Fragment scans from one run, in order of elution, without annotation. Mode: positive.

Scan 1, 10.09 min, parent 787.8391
<masses>122.928 158.966 200.952 216.925 226.952 227.962 243.940 257.234 284.853 310.902 336.919 352.925 362.929 378.917 379.916 404.917 430.915 446.894 472.915 556.875 601.174 651.285</masses>
<heights>18 20 15 15 100 15 30 18 18 27 24 20 21 23 35 39 30 18 16 15 18 17</heights>

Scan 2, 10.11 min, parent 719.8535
<masses>158.960 174.952 200.952 226.952 227.953 243.937 265.964 265.985 289.151 294.935 336.929 378.906 379.923 380.962 407.159 467.243 532.874 540.917 547.174 660.786 717.502 717.585</masses>
<heights>12 11 22 100 12 11 14 13 12 18 12 17 22 16 14 16 12 11 11 12 11 11</heights>

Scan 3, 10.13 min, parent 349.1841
<masses>123.114 130.160 213.013 235.096 239.116 324.347 347.250 349.181</masses>
<heights>19 19 19 13 13 20 11 100</heights>

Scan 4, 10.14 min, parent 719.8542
<masses>107.970 158.963 174.954 200.950 226.950 243.941 309.072 310.923 336.933 362.925 371.177 378.919 379.912 401.990 430.913 470.383 498.890 580.417 599.882 600.818 632.514 634.904</masses>
<heights>21 36 16 37 100 20 17 31 17 45 20 16 28 16 21 19 16 15 17 16 15 21</heights>

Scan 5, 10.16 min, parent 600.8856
<masses>158.961 200.941 226.952 227.951 228.185 243.940 253.101 294.932 325.023 325.238 362.928 430.911 432.927 441.922 468.884 472.927 494.155 503.373 545.301 563.387 598.459 599.349</masses>
<heights>44 10 100 13 10 14 11 13 12 14 40 54 18 12 11 16 11 12 13 12 12 13</heights>

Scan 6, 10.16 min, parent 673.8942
<masses>66.019 128.957 129.983 158.967 200.952 226.954 239.959 264.935 265.962 310.938 333.960 336.925 362.923 367.950 378.992 389.289 401.928 404.913 488.918 583.873 607.474 613.518</masses>
<heights>23 20 18 34 86 63 16 16 100 23 18 65 34 22 18 19 18 30 22 17 17 17</heights>

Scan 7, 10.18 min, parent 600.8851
<masses>90.974 158.965 163.051 210.944 216.103 218.924 226.953 243.943 362.934 365.220 393.099 394.883 401.943 404.937 430.916 462.883 498.898 502.895 521.315 555.164 598.414 598.862</masses>
<heights>11 26 13 12 13 11 100 12 22 12 11 13 13 12 30 15 19 13 12 13 11 12</heights>

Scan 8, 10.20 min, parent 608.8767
<masses>158.962 159.962 198.969 200.953 226.955 227.965 242.935 294.949 336.931 337.861 339.088 362.924 404.918 405.850 406.966 437.297 446.913 447.907 447.961 472.901 606.383 607.362</masses>
<heights>15 16 19 100 24 18 29 19 84 15 17 22 73 17 15 16 21 28 15 37 18 16</heights>

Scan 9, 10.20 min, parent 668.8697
<masses>158.959 213.009 226.956 264.923 294.940 326.904 328.915 335.258 336.919 362.929 388.945 414.277 430.919 465.076 498.891 498.929 550.432 557.340 566.881 571.858 573.163 641.129</masses>
<heights>18 15 100 16 37 17 15 18 17 75 15 15 38 18 35 15 14 15 29 15 15 19</heights>

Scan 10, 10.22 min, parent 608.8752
<masses>158.962 200.951 201.945 219.239 226.952 235.087 243.934 265.961 268.953 315.173 320.880 336.923 378.905 380.906 402.960 404.913 444.938 446.890 447.898 472.336 472.892 583.856</masses>
<heights>14 100 14 18 57 15 15 40 18 15 16 98 17 18 16 32 15 15 15 14 25 16</heights>

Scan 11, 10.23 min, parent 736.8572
<masses>158.960 226.950 293.157 295.095 326.879 362.921 365.132 404.907 430.912 433.211 447.900 465.223 468.895 469.925 498.897 531.931 566.873 634.889 638.873 670.384 702.867 704.873</masses>
<heights>15 100 14 14 14 34 14 18 52 14 16 13 15 13 18 16 28 14 17 20 22 15</heights>

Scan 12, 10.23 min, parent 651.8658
<masses>106.051 226.950 242.922 243.940 294.944 309.990 311.923 326.282 334.942 336.931 376.912 381.155 394.903 447.913 472.881 531.339 532.349 583.452 584.457 592.375 620.411 649.262</masses>
<heights>15 100 31 25 26 18 15 17 16 23 17 16 20 15 16 46 16 17 15 15 17 17</heights>

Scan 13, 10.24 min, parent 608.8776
<masses>158.964 173.077 200.951 226.951 242.926 244.944 265.960 268.951 326.117 336.924 337.925 338.949 338.997 362.927 401.927 402.945 404.912 469.904 470.936 472.897 533.415 582.877</masses>
<heights>16 13 100 45 16 13 14 14 12 70 14 15 14 15 13 13 44 23 12 21 17 14</heights>

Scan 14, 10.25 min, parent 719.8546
<masses>158.966 226.949 239.961 242.932 243.940 244.969 294.938 295.955 310.934 321.215 323.921 336.928 362.927 378.912 380.926 401.923 404.898 430.916 447.229 472.652 530.878 685.465</masses>
<heights>22 100 12 15 27 10 21 11 12 11 14 22 36 12 11 11 14 27 11 11 11 13</heights>

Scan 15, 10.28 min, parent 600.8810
<masses>90.979 158.964 200.951 226.047 226.952 294.951 295.928 326.906 337.107 343.230 355.055 362.928 363.919 384.850 400.143 430.914 465.233 503.906 531.086 566.894 573.872 598.381</masses>
<heights>12 25 25 12 100 19 13 13 13 15 12 46 12 11 14 32 12 13 13 13 17 15</heights>

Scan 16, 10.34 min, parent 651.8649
<masses>129.986 158.964 226.953 232.900 235.129 238.113 242.936 259.923 265.964 270.985 294.946 310.919 336.933 362.938 379.916 386.860 393.224 404.900 472.916 521.386 648.082 648.543</masses>
<heights>14 30 100 11 16 14 13 13 15 12 12 12 15 30 12 14 12 12 14 12 15 12</heights>

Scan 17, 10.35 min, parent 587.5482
<masses>158.963 190.928 197.980 216.940 226.953 228.947 243.941 327.145 362.924 381.069 383.092 401.930 404.922 469.943 471.009 472.909 519.261 519.325 520.250 585.368 585.473 587.554</masses>
<heights>28 12 13 10 52 13 13 11 18 10 13 10 12 14 11 12 10 13 12 10 10 100</heights>

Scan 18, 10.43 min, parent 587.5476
<masses>108.967 120.008 129.988 158.961 179.027 184.890 190.921 200.954 226.952 244.985 265.993 320.258 362.931 383.176 406.967 432.492 434.901 439.149 469.928 529.467 569.516 587.547</masses>
<heights>6 6 6 10 6 5 6 12 25 6 5 7 10 8 6 6 5 6 5 5 5 100</heights>

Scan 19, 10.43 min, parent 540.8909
<masses>107.964 129.983 130.001 135.001 142.938 158.965 175.951 197.976 200.952 205.078 226.950 228.961 242.918 265.963 267.973 284.280 292.858 320.863 509.311 518.696 538.315 538.508</masses>
<heights>9 11 7 7 24 12 8 10 100 9 20 7 9 8 8 12 8 8 8 9 10 7</heights>

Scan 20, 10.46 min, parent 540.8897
<masses>129.986 135.003 142.940 158.963 160.950 197.967 197.987 198.026 200.952 226.953 227.977 242.927 243.949 277.139 286.153 310.924 336.919 376.307 381.230 437.349 508.759 539.271</masses>
<heights>10 10 17 10 9 7 7 10 100 17 10 6 6 7 7 8 7 7 6 6 7 8</heights>

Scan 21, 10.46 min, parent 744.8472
<masses>158.964 190.023 200.950 222.120 226.952 232.905 263.163 265.964 300.891 336.929 378.329 404.918 406.048 430.912 469.921 472.904 497.008 498.904 540.891 566.899 608.882 609.826</masses>
<heights>13 11 11 14 100 12 11 14 17 14 11 23 13 22 27 64 12 11 37 15 35 12</heights>

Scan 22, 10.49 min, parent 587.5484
<masses>78.980 135.053 136.001 158.963 200.955 200.981 210.082 226.950 243.936 265.964 270.963 312.171 336.924 358.859 362.924 364.932 366.900 463.217 540.889 585.439 585.554 587.546</masses>
<heights>10 11 12 13 27 12 10 55 11 12 10 9 14 11 10 10 12 10 9 10 12 100</heights>

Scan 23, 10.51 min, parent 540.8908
<masses>92.087 123.044 130.990 135.002 142.937 154.064 158.963 173.077 178.091 195.174 197.980 200.952 211.205 226.954 227.956 243.943 271.057 283.289 314.214 324.331 352.867 488.315</masses>
<heights>11 12 10 11 50 14 31 11 11 11 12 100 13 20 14 17 10 11 12 14 11 14</heights>

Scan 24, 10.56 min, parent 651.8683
<masses>158.965 164.925 175.953 226.949 237.842 242.923 243.942 244.944 265.966 284.127 300.892 310.987 329.242 378.890 395.902 400.915 404.906 406.196 407.304 463.889 548.838 649.249</masses>
<heights>39 15 14 100 14 24 24 16 22 15 12 15 13 13 14 16 15 13 15 15 15 15</heights>

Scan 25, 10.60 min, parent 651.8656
<masses>164.912 174.946 188.973 216.923 226.951 227.028 227.265 227.960 242.924 243.945 294.938 303.257 308.292 379.920 401.926 404.920 411.890 430.911 448.078 515.869 648.926 649.473</masses>
<heights>20 32 15 16 100 18 16 20 25 29 20 15 16 15 16 14 16 21 15 17 15 17</heights>

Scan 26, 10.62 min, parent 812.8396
<masses>134.120 151.128 226.952 255.977 311.939 323.048 362.915 364.932 394.303 401.938 416.082 430.906 469.911 472.905 497.331 498.904 540.882 566.879 605.919 608.868 634.886 702.853</masses>
<heights>18 21 100 14 13 18 16 18 12 16 17 23 22 23 15 19 42 19 14 32 14 21</heights>

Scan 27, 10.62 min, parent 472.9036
<masses>132.984 135.000 158.963 159.969 197.970 200.951 226.947 242.918 265.962 268.963 271.112 317.138 329.122 335.259 336.931 338.130 339.045 384.352 391.404 471.239 471.300 471.335</masses>
<heights>11 18 16 9 12 100 30 14 11 13 10 17 11 7 10 10 6 7 6 19 13 10</heights>

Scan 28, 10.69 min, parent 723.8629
<masses>90.979 129.983 158.963 200.950 226.950 265.969 294.939 336.929 362.921 363.929 366.942 404.914 447.922 472.912 474.939 498.922 584.806 608.892 676.974 680.437 685.441 686.449</masses>
<heights>18 17 30 45 100 20 17 40 42 15 15 18 16 22 18 17 15 16 15 21 22 16</heights>

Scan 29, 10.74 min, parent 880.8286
<masses>158.964 158.984 226.951 242.931 362.928 404.923 430.912 469.929 472.901 498.907 537.933 540.901 541.919 604.937 605.907 608.875 673.890 678.857 809.894 810.863 828.819 877.870</masses>
<heights>23 16 100 13 21 12 13 15 20 21 18 17 16 16 14 46 19 12 16 13 13 14</heights>

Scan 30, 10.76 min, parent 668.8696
<masses>158.963 162.053 226.895 226.951 227.951 258.906 265.960 294.939 357.162 362.922 386.237 396.918 430.913 431.869 432.912 437.188 474.947 498.905 534.481 566.891 634.876 666.834</masses>
<heights>27 14 12 100 12 14 11 22 13 33 10 11 76 13 11 12 12 19 11 22 12 10</heights>

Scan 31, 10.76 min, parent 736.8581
<masses>158.960 226.953 266.968 294.946 296.998 326.903 336.947 362.919 363.938 364.945 365.192 385.162 394.313 405.296 421.926 430.913 474.912 498.899 566.896 579.009 634.868 702.875</masses>
<heights>16 100 10 9 10 10 10 14 12 10 11 9 9 9 10 46 9 9 24 8 13 13</heights>

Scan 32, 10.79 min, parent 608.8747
<masses>129.985 135.003 158.961 197.976 200.952 201.999 202.962 226.952 242.925 265.962 268.953 270.975 286.148 310.929 311.920 336.931 405.902 430.911 434.886 605.859 606.435 606.482</masses>
<heights>8 10 8 7 100 9 7 26 7 11 7 13 9 8 7 8 7 10 7 7 11 10</heights>

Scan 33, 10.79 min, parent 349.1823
<masses>174.080 174.111 223.003 242.052 262.122 289.186 293.170 347.247 349.185</masses>
<heights>10 13 13 8 9 15 11 12 100</heights>

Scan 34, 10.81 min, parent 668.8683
<masses>129.991 158.961 226.951 227.954 255.966 276.170 294.941 309.205 362.323 362.923 364.931 394.910 430.914 437.188 464.857 498.906 500.985 533.245 566.884 567.892 568.935 634.877</masses>
<heights>13 27 100 23 14 11 33 13 13 59 14 13 38 13 12 44 13 13 15 15 14 22</heights>

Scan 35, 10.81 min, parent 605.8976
<masses>129.987 158.965 175.034 200.953 221.975 226.949 228.956 228.977 242.919 265.966 266.968 268.944 336.930 361.195 362.925 367.898 376.950 397.224 420.350 489.866 565.120 603.448</masses>
<heights>14 36 11 100 13 29 11 13 14 23 11 11 38 16 12 13 17 16 11 13 13 14</heights>

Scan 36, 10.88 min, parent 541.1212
<masses>129.986 135.004 137.054 156.139 159.969 161.026 197.974 200.953 218.963 226.951 239.170 268.944 403.302 430.934 451.196 467.248 475.189 502.489 518.135 520.498 538.407 541.117</masses>
<heights>22 16 11 17 12 15 14 88 13 44 12 12 14 16 12 12 15 17 13 14 12 100</heights>

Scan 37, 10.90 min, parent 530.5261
<masses>158.965 164.921 175.957 176.975 193.002 208.928 226.805 226.954 227.237 227.956 243.938 325.018 349.267 362.917 366.297 417.227 421.118 481.341 483.371 527.319 527.457 528.408</masses>
<heights>100 13 15 13 13 17 10 66 10 23 11 11 14 17 11 12 10 13 13 16 10 10</heights>

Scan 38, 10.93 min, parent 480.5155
<masses>135.006 175.958 181.089 194.077 198.227 208.949 228.229 230.928 232.067 256.262 256.891 258.060 271.289 285.295 350.997 362.954 395.087 422.019 423.828 435.133 477.335 480.518</masses>
<heights>7 8 12 7 8 7 8 5 8 17 4 8 7 7 6 6 6 4 7 8 6 100</heights>

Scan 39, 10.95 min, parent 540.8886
<masses>44.999 124.051 129.986 134.997 158.960 162.940 200.952 202.983 245.125 265.966 266.987 277.135 283.258 362.999 363.291 366.896 381.199 493.318 502.490 538.582 539.247 539.302</masses>
<heights>13 13 13 13 23 13 100 13 14 16 16 13 13 16 19 18 15 18 25 16 16 15</heights>

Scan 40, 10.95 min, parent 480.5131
<masses>129.988 149.017 153.067 158.963 162.933 163.075 225.063 228.237 229.238 232.058 238.948 256.267 257.271 257.996 266.144 311.187 349.927 350.963 413.185 458.802 477.264 480.511</masses>
<heights>14 11 15 12 10 15 11 16 11 11 9 13 12 9 13 9 14 15 10 13 12 100</heights>

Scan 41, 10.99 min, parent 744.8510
<masses>158.963 200.948 200.970 201.967 226.953 242.924 311.926 333.955 336.930 362.927 385.225 401.943 404.910 430.918 432.933 469.923 470.917 471.941 472.907 474.951 540.898 566.895</masses>
<heights>24 41 24 22 51 23 26 26 100 34 23 36 37 29 22 25 22 24 44 23 22 44</heights>

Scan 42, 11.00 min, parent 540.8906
<masses>129.983 134.022 158.966 197.985 200.951 201.964 226.953 265.133 265.963 268.945 268.957 270.977 336.924 344.186 359.917 362.928 363.923 404.916 502.492 503.495 538.392 539.351</masses>
<heights>20 20 36 20 100 15 69 23 90 18 16 36 50 21 17 17 17 15 44 18 16 16</heights>

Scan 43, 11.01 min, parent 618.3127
<masses>158.972 200.951 226.951 265.965 268.971 294.930 315.059 317.060 333.070 334.067 335.064 469.928 473.906 521.227 521.339 522.226 523.220 524.222 524.232 577.285 578.285 578.323</masses>
<heights>8 9 27 9 7 7 22 15 17 13 30 9 7 100 7 28 76 7 9 19 8 9</heights>

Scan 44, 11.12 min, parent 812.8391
<masses>150.131 158.962 226.955 265.963 281.935 308.208 336.930 362.926 366.357 393.302 401.943 404.928 469.914 472.908 495.082 539.934 605.883 608.875 634.883 655.245 678.894 702.854</masses>
<heights>74 34 83 36 34 39 35 38 41 37 58 64 60 74 35 32 39 100 44 44 46 35</heights>

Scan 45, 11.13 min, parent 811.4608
<masses>129.985 150.126 151.131 158.966 200.952 226.951 326.898 333.954 336.923 337.927 401.937 430.919 469.927 472.908 515.745 555.227 566.892 634.874 652.870 718.835 720.122 811.460</masses>
<heights>12 14 15 13 16 48 13 15 24 11 22 30 27 20 12 11 13 12 11 13 13 100</heights>

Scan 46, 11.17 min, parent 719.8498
<masses>158.951 165.084 174.915 200.934 226.930 242.908 243.918 244.899 265.936 311.907 329.197 336.897 362.893 378.859 379.870 381.888 469.945 500.082 549.273 618.366 677.809 694.369</masses>
<heights>26 16 15 14 100 23 24 12 32 25 14 21 28 16 13 12 15 12 12 15 12 14</heights>

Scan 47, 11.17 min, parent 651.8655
<masses>107.963 158.949 200.930 226.932 227.938 228.931 243.918 263.107 283.236 294.899 298.908 323.947 336.894 345.125 352.862 366.875 397.190 401.917 472.178 472.849 621.349 650.360</masses>
<heights>14 35 14 100 26 16 28 16 14 13 20 13 18 14 17 16 14 14 14 14 15 22</heights>

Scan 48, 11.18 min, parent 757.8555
<masses>158.924 174.896 226.893 336.857 352.813 362.838 363.836 404.806 405.812 420.774 421.800 430.796 540.772 556.719 566.728 605.750 608.765 619.273 624.701 634.678 692.261 755.255</masses>
<heights>32 17 100 21 19 18 19 30 18 45 23 59 18 25 21 23 16 16 27 18 19 36</heights>

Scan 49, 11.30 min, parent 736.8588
<masses>158.963 226.951 265.968 294.941 310.927 326.164 336.924 362.929 394.869 396.887 430.453 430.907 463.866 472.905 473.435 498.895 502.875 566.882 567.886 634.869 702.857 734.543</masses>
<heights>64 99 15 17 15 15 20 53 15 15 16 100 16 19 18 33 17 28 26 27 15 15</heights>

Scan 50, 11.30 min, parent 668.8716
<masses>158.964 226.951 227.956 228.952 262.952 265.952 294.941 294.990 295.191 362.924 363.924 371.188 430.912 431.899 432.912 437.193 469.895 498.898 535.278 566.887 570.863 666.778</masses>
<heights>41 100 18 9 9 10 23 10 9 35 9 13 39 10 11 11 9 22 11 13 12 11</heights>

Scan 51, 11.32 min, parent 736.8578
<masses>158.960 176.971 226.950 227.950 265.138 294.934 314.132 336.915 362.926 369.190 389.025 430.910 432.913 465.209 469.934 498.903 566.882 567.887 634.849 672.510 702.867 733.555</masses>
<heights>54 20 89 20 16 23 15 16 72 15 16 100 15 27 18 29 23 16 38 15 42 16</heights>

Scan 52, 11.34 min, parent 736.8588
<masses>158.962 196.977 226.951 228.947 242.920 309.987 362.925 381.299 430.913 443.944 465.905 498.896 532.887 534.874 535.177 551.021 566.892 597.886 634.867 643.177 699.095 702.855</masses>
<heights>15 8 100 8 10 10 17 12 47 11 8 18 8 9 9 11 13 8 14 9 8 16</heights>

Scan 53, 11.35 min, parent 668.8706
<masses>135.000 158.961 215.090 226.949 243.945 294.946 300.919 311.921 352.896 362.923 363.931 396.895 405.285 430.915 435.036 487.004 498.893 566.876 567.887 634.862 636.923 667.102</masses>
<heights>8 20 7 100 9 6 6 7 8 44 7 6 7 31 8 7 14 25 6 10 6 7</heights>

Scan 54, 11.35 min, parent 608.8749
<masses>158.963 200.950 226.951 265.958 266.966 267.975 286.941 294.935 311.921 323.972 334.964 336.925 362.928 401.941 404.108 404.919 430.908 472.907 506.820 565.570 579.925 582.910</masses>
<heights>14 66 49 20 15 13 13 19 14 13 13 100 15 21 13 42 21 14 16 13 15 14</heights>

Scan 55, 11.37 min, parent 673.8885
<masses>158.961 166.087 174.935 197.969 198.945 200.950 221.971 226.952 227.954 234.895 244.919 265.963 269.985 333.945 336.926 362.924 469.926 474.879 509.170 611.555 613.569 634.469</masses>
<heights>43 21 16 16 18 71 17 100 40 18 17 70 17 28 16 19 16 18 16 16 16 17</heights>

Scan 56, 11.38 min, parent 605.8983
<masses>129.987 147.997 158.962 199.954 200.951 221.971 226.951 235.123 242.124 265.959 268.936 294.928 295.944 298.913 305.177 333.203 336.929 404.909 407.865 430.920 523.838 604.395</masses>
<heights>30 14 14 13 98 18 64 12 14 100 14 16 13 14 16 13 22 13 13 16 17 13</heights>

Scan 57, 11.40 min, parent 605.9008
<masses>129.988 132.980 140.955 158.961 167.014 197.969 200.948 226.951 239.119 240.059 265.958 266.968 272.141 279.112 311.937 333.028 335.243 336.922 362.928 375.036 446.938 603.481</masses>
<heights>17 19 17 45 17 36 100 54 17 17 91 25 18 18 21 17 16 26 17 19 15 18</heights>

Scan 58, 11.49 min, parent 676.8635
<masses>158.959 200.949 226.946 269.964 305.170 334.921 336.927 338.918 341.153 362.920 363.926 401.933 404.911 405.904 406.934 430.905 469.896 469.937 472.897 542.097 582.848 589.425</masses>
<heights>23 28 66 19 24 18 65 17 20 32 29 28 100 25 19 33 17 19 34 20 27 18</heights>

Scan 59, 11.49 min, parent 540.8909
<masses>129.986 130.988 132.985 134.999 158.962 174.955 197.971 200.951 226.949 227.171 242.912 243.943 265.963 265.994 270.982 286.019 335.187 336.920 337.180 338.944 516.210 538.840</masses>
<heights>16 15 15 15 30 17 17 100 43 14 13 13 14 14 15 13 14 13 13 13 13 16</heights>

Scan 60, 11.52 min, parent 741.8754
<masses>129.985 131.998 158.961 200.949 226.949 230.942 265.959 266.965 268.961 294.937 295.928 336.921 362.916 363.917 401.920 404.910 410.854 430.911 435.170 443.911 474.919 576.308</masses>
<heights>21 18 42 55 60 19 100 25 20 17 18 32 36 19 25 30 17 33 20 18 17 17</heights>

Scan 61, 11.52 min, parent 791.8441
<masses>150.123 158.962 221.963 226.949 255.978 352.901 362.914 363.925 382.907 394.881 425.029 430.911 488.877 555.304 634.860 673.920 709.395 711.362 724.973 744.835 787.739 789.964</masses>
<heights>25 30 16 100 20 14 45 20 14 15 21 24 18 18 13 19 25 17 13 21 14 19</heights>

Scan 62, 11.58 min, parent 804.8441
<masses>158.957 198.091 200.942 216.922 226.951 265.178 294.939 362.930 429.860 430.904 431.896 466.233 498.889 499.909 566.878 634.883 645.112 669.166 702.856 706.820 770.840 772.835</masses>
<heights>14 13 19 15 100 15 23 42 14 45 19 16 47 26 41 16 14 14 23 15 30 17</heights>

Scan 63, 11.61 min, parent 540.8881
<masses>129.983 135.008 158.962 159.965 160.809 175.029 196.063 197.971 200.949 201.956 203.021 209.112 216.928 226.948 243.937 251.066 265.960 301.207 336.928 339.145 403.170 539.229</masses>
<heights>36 17 26 16 12 17 17 18 100 14 13 15 17 24 26 16 19 16 15 15 16 13</heights>

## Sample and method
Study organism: Scleractinia
MS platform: maXis
Preparation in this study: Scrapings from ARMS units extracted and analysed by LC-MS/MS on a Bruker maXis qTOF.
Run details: setting: coral reef with pH gradient, Papua New Guinea; material: ARMS unit scrapings; method: maXis qTOF LC-MS
Dataset: Papua New Guinea pH gradient ARMS
